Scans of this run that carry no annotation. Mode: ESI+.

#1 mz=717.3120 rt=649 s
149.133 2
185.042 10
203.051 4
245.063 4
347.096 22
365.105 100
637.356 56

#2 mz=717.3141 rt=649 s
149.133 3
185.042 7
245.064 2
263.959 2
347.095 17
365.105 100
637.356 54
661.252 2

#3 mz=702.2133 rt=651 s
91.058 53
149.045 13
167.055 19
223.064 41
225.043 30
226.952 12
268.978 10
281.051 11
285.010 64
299.062 62
355.070 100
359.028 61
371.101 27
429.089 33

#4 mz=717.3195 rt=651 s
110.103 3
115.859 3
130.963 3
149.133 4
185.043 9
195.972 5
232.952 3
239.196 3
245.063 4
263.958 4
268.871 3
347.095 22
365.105 100
637.356 46

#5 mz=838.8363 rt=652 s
90.977 33
158.964 45
226.952 100
294.939 4
362.926 24
430.915 18
498.902 3

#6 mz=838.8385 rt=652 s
90.977 31
158.964 47
226.951 100
294.938 5
362.927 21
430.914 20

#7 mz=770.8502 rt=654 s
90.977 38
158.964 48
226.951 100
294.940 3
362.926 21
430.913 9

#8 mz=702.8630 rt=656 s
90.977 43
158.964 47
226.952 100
294.939 5
362.926 16
430.912 4

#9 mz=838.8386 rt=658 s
90.977 26
158.964 44
226.952 100
294.940 5
362.926 21
430.914 14

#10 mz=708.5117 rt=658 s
132.999 2
200.954 5
327.077 13
383.140 33
439.204 52
495.266 100
551.329 48
586.900 2
607.392 51
624.428 2
663.454 37

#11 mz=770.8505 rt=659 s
90.977 35
158.964 43
226.952 100
294.939 4
362.926 17
430.914 8

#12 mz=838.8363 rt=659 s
90.977 30
158.964 45
226.952 100
294.939 6
310.007 2
362.927 25
430.914 16
498.900 2

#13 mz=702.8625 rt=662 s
90.977 39
158.964 47
226.952 100
294.939 4
362.927 17
430.913 4

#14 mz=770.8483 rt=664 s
90.977 43
158.964 46
226.951 100
294.941 4
362.927 19
430.915 11

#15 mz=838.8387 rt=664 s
90.977 32
158.964 47
226.951 100
294.939 5
362.925 22
406.863 2
416.094 2
430.913 16
774.107 2
809.235 2

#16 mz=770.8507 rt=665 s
90.977 37
158.964 50
226.951 100
362.926 18
430.913 10

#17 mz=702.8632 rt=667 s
90.977 43
158.964 49
226.952 100
294.939 4
362.927 19
430.913 5

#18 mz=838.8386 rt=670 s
90.977 33
158.964 46
226.951 100
294.939 5
362.926 22
430.912 16
498.899 3

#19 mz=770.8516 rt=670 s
90.977 32
158.964 41
226.951 100
294.939 4
362.926 17
430.914 7

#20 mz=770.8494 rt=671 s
90.977 38
158.964 47
226.952 100
294.939 3
362.926 20
430.916 8

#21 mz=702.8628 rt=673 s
90.977 36
158.964 53
226.952 100
294.939 5
362.926 18
430.915 5

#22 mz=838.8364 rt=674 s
90.977 28
158.964 41
226.951 100
294.940 4
362.926 24
430.914 15

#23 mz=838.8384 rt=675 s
90.977 31
158.964 48
226.952 100
294.938 4
362.927 25
430.914 17

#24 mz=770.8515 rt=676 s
90.977 37
158.964 50
226.951 100
294.940 4
362.926 18
430.914 11

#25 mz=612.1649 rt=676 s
91.058 10
223.064 42
225.043 35
227.022 8
268.979 3
281.051 29
283.032 8
285.009 14
297.082 14
299.061 100
333.310 3
348.218 3
355.070 54
371.099 4

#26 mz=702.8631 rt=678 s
90.977 38
158.964 51
226.952 100
294.938 4
362.927 17
430.912 4

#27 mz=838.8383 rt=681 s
90.977 31
158.964 46
226.951 100
294.939 5
362.926 26
430.914 18
498.904 2

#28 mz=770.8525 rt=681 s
90.977 36
158.964 50
226.952 100
294.940 3
362.926 20
430.915 10

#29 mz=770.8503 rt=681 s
90.977 34
158.964 44
226.952 100
294.940 3
362.926 17
430.914 7

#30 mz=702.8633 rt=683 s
90.977 38
158.964 49
226.952 100
294.939 5
362.926 18
430.915 5

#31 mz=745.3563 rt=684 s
104.993 8
116.993 2
132.988 2
135.003 3
142.939 66
165.014 2
184.950 2
200.953 2
304.992 32
463.357 5
625.408 8
745.357 100

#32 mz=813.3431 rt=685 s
104.993 3
116.993 2
142.939 40
164.921 19
304.992 23
463.355 3
576.497 2
625.409 4
745.356 100

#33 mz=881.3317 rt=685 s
104.993 5
116.992 2
142.939 41
164.921 100
216.191 2
232.908 27
250.176 2
304.992 24
310.014 3
310.044 2
438.532 2
625.403 5
745.357 92
835.315 7

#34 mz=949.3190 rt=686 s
81.039 2
142.939 19
164.921 100
220.070 3
232.908 32
304.992 14
359.734 3
447.759 3
517.303 3
579.372 3
606.426 3
625.410 4
745.358 79
835.321 9

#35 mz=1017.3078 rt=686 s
142.939 13
164.921 100
165.854 3
232.278 3
232.908 32
300.896 3
304.993 7
339.392 4
625.406 3
745.358 45
835.334 13
886.497 3
967.781 3
991.363 4

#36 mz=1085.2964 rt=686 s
90.978 6
98.081 5
125.942 5
133.847 5
142.939 10
164.921 100
232.908 52
300.897 16
368.885 7
460.931 5
620.623 6
745.360 33
775.397 7
835.324 17

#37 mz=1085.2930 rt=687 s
88.102 5
90.977 5
142.939 9
164.921 100
232.908 55
300.896 17
304.992 7
343.407 5
436.872 6
513.206 5
533.619 5
582.190 5
745.358 27
835.321 20

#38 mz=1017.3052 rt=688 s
91.947 5
142.939 14
164.921 100
206.165 3
232.908 32
243.888 3
304.991 9
526.692 3
619.124 3
745.357 50
835.318 13
1001.097 3

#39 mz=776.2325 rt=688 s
91.058 52
149.045 21
167.056 21
223.064 30
225.043 28
268.979 13
281.051 17
285.010 69
299.062 82
341.018 9
355.070 100
359.029 58
371.101 26
429.089 23

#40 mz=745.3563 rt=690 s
104.993 8
116.993 2
132.987 2
135.003 3
142.939 67
165.014 2
304.991 32
463.356 5
625.409 6
745.357 100

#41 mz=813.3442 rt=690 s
104.993 5
142.939 40
164.921 16
304.991 22
463.353 4
625.408 5
745.357 100

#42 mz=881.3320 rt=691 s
104.993 5
135.003 2
142.939 39
164.921 100
232.908 25
304.991 20
463.356 5
625.406 5
745.357 87
767.340 3
835.325 8

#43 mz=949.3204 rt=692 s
90.977 6
137.970 3
142.939 22
158.963 3
164.921 100
232.908 39
300.897 6
304.991 19
386.031 3
745.228 4
745.357 76
787.328 4
835.320 14

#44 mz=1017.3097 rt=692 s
130.958 4
142.939 11
164.921 100
192.894 5
232.907 36
262.869 4
300.893 6
304.993 6
745.354 41
835.322 8
872.773 4

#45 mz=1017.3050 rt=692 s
90.977 5
91.953 6
130.106 5
142.939 13
150.859 5
164.921 100
232.908 32
304.992 15
505.093 5
578.350 6
742.340 6
745.357 53
835.325 14
911.973 6

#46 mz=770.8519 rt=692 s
90.977 40
158.964 55
226.952 100
294.940 5
362.926 21
430.914 10

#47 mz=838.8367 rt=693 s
90.977 34
91.947 2
158.964 46
226.952 100
294.940 4
362.926 20
430.914 19
485.789 2
498.903 2

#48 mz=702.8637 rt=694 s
90.977 39
158.964 50
226.952 100
294.938 4
362.926 18
430.914 4

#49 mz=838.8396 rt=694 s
90.977 28
158.964 42
226.951 100
294.939 4
362.926 22
430.914 15

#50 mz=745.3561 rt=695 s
104.993 6
135.004 3
137.102 2
142.939 56
165.014 2
210.053 2
304.992 32
382.934 2
463.358 6
565.287 2
579.288 2
625.408 2
638.216 3
745.357 100

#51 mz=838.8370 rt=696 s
90.977 32
158.964 43
226.952 100
294.939 3
362.926 23
430.914 14
498.902 3

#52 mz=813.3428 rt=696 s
90.977 5
130.089 5
142.938 34
164.921 19
304.991 19
333.022 5
431.329 6
625.407 6
745.358 100

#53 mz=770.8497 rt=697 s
90.977 37
158.964 48
226.952 100
294.939 4
362.927 18
430.915 9

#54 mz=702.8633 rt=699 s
90.977 39
158.964 48
226.952 100
294.939 5
362.926 17
430.915 4

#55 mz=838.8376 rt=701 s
90.977 32
158.964 46
226.952 100
294.939 3
362.927 22
430.914 15

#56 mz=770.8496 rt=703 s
90.977 34
158.964 47
226.952 100
294.939 4
362.926 19
430.914 8

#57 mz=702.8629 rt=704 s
90.977 39
158.964 47
226.952 100
294.939 4
362.926 17
430.913 4

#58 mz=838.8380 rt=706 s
90.977 30
158.964 44
226.952 100
294.939 3
362.926 23
430.914 15

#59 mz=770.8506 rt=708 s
90.977 32
158.964 45
226.952 100
294.938 3
362.926 20
430.914 9

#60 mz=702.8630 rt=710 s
90.977 37
158.964 50
226.952 100
294.939 5
362.926 17
430.914 4

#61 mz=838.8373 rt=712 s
90.977 26
158.964 45
226.952 100
294.940 3
362.926 20
430.914 16

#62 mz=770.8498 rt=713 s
90.977 34
158.964 48
226.951 100
294.939 4
362.926 19
430.914 10

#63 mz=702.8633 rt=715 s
90.977 38
158.964 49
226.951 100
294.939 4
362.926 16
430.913 4

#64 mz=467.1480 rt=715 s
125.936 16
144.893 4
196.011 14
290.332 5
387.191 37
420.043 5
467.148 100

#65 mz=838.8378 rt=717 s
90.977 31
91.951 2
158.964 45
226.952 100
294.939 4
362.926 23
430.915 17

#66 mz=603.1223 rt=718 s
148.926 100
195.003 3
216.913 3
387.191 4
467.148 12
489.130 37
557.117 4

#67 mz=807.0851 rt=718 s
90.977 4
148.926 100
158.964 3
216.914 3
226.952 3
489.129 34
557.116 10
625.104 16

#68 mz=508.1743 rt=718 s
125.936 10
196.011 8
387.191 29
449.138 2
467.148 100
508.173 2

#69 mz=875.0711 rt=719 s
90.977 7
102.066 2
148.926 100
158.965 6
226.952 7
489.130 43
517.875 3
535.015 3
557.119 13
625.107 26
693.096 5

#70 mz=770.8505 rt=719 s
90.977 32
158.964 47
226.952 100
294.939 4
362.926 21
430.915 10

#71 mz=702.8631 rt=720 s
90.977 37
158.964 51
226.952 100
294.939 5
362.926 16
430.914 4

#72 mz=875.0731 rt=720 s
90.977 6
148.926 100
158.964 5
226.952 4
284.901 5
419.367 3
420.304 3
489.130 47
557.118 12
611.488 3
625.103 26

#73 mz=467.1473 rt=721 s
125.936 16
126.944 3
196.011 13
261.989 1
317.889 1
369.186 1
387.191 44
449.137 4
467.148 100

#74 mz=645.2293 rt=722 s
104.993 12
116.993 3
132.987 2
135.003 6
142.939 20
164.921 16
165.013 4
304.991 100
577.242 69

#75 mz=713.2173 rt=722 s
104.993 13
116.993 4
135.003 7
142.939 18
164.921 53
165.013 4
232.908 29
304.991 100
577.242 50
667.209 4

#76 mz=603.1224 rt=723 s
91.951 2
125.936 2
148.926 100
195.004 2
216.913 4
386.184 3
387.190 2
467.148 12
489.130 47
557.120 4

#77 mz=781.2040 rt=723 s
90.977 6
91.950 3
104.993 9
116.993 3
135.003 3
142.939 16
158.965 4
164.921 87
165.013 3
232.908 56
300.895 16
304.991 100
577.242 68
667.211 15

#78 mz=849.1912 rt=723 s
90.977 3
104.993 8
116.993 3
135.004 5
142.939 14
158.965 3
164.921 100
165.014 3
232.908 65
300.895 18
304.991 90
368.886 5
577.242 58
667.211 22

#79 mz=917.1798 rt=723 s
90.977 5
104.993 4
142.939 12
158.964 4
164.921 100
226.950 3
232.908 84
300.895 44
304.991 57
368.883 18
436.871 7
457.288 3
577.242 30
667.210 18

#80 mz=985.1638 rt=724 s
96.116 4
104.992 4
119.074 4
142.939 7
164.921 100
232.908 86
300.895 45
304.991 45
368.885 18
436.869 12
527.373 4
577.242 29
667.208 16
779.098 4

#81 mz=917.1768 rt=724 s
91.948 4
104.993 6
142.939 7
158.964 4
164.921 100
226.952 5
232.908 82
300.895 43
304.991 55
305.026 4
368.882 14
436.870 7
577.242 35
667.210 18

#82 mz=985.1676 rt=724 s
90.977 5
164.921 100
232.908 81
237.741 4
300.895 41
300.924 4
304.991 47
336.261 4
346.807 4
368.886 12
436.872 12
504.859 5
577.239 29
667.210 14

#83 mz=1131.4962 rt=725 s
91.948 3
104.993 9
116.992 3
132.987 2
135.003 3
142.939 18
165.014 2
304.991 100
577.241 37

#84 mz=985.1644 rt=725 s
90.977 7
104.993 5
142.939 8
164.921 100
226.950 6
232.908 86
300.895 46
304.992 48
316.693 5
368.883 27
436.870 14
577.240 24
667.209 15
968.406 5

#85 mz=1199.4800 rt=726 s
91.949 10
104.993 9
142.938 16
164.921 56
165.013 4
220.969 4
250.760 4
284.870 11
304.991 100
326.881 6
577.245 22
719.169 11
752.321 4
842.797 4

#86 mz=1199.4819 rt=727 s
104.993 15
116.992 7
135.003 6
142.939 19
164.921 50
184.948 3
284.870 14
304.991 100
326.881 4
348.098 3
577.244 33
719.174 18
1003.009 4

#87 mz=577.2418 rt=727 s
104.993 17
116.993 5
132.987 3
135.003 8
142.939 25
165.013 4
184.949 2
304.991 100
577.242 37

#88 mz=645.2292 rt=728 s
104.993 12
116.993 4
132.987 2
135.003 6
142.939 18
164.921 18
165.014 3
304.991 100
577.242 64

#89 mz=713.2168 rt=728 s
104.993 13
116.993 5
135.003 6
142.939 20
164.921 53
165.013 4
184.949 2
232.908 31
304.991 100
577.242 52
667.211 5

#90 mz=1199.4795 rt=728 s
91.951 8
104.993 11
116.993 3
142.939 19
164.921 57
165.014 4
207.024 4
284.869 15
304.991 100
326.881 7
577.241 22
719.170 11
1046.041 4
1155.915 3

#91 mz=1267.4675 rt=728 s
89.864 5
142.939 9
164.921 85
232.908 8
284.870 17
304.991 100
306.852 49
310.004 7
371.063 6
548.712 7
577.246 32
577.320 7
651.782 7
719.171 9

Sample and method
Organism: Stachytarpheta cayennensis
Mass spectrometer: Q Exactive
Material: plant
Method: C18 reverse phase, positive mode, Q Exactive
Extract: methanol-water (4:1)
Latitude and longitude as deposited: 21.64 N, 158.07 W
Project: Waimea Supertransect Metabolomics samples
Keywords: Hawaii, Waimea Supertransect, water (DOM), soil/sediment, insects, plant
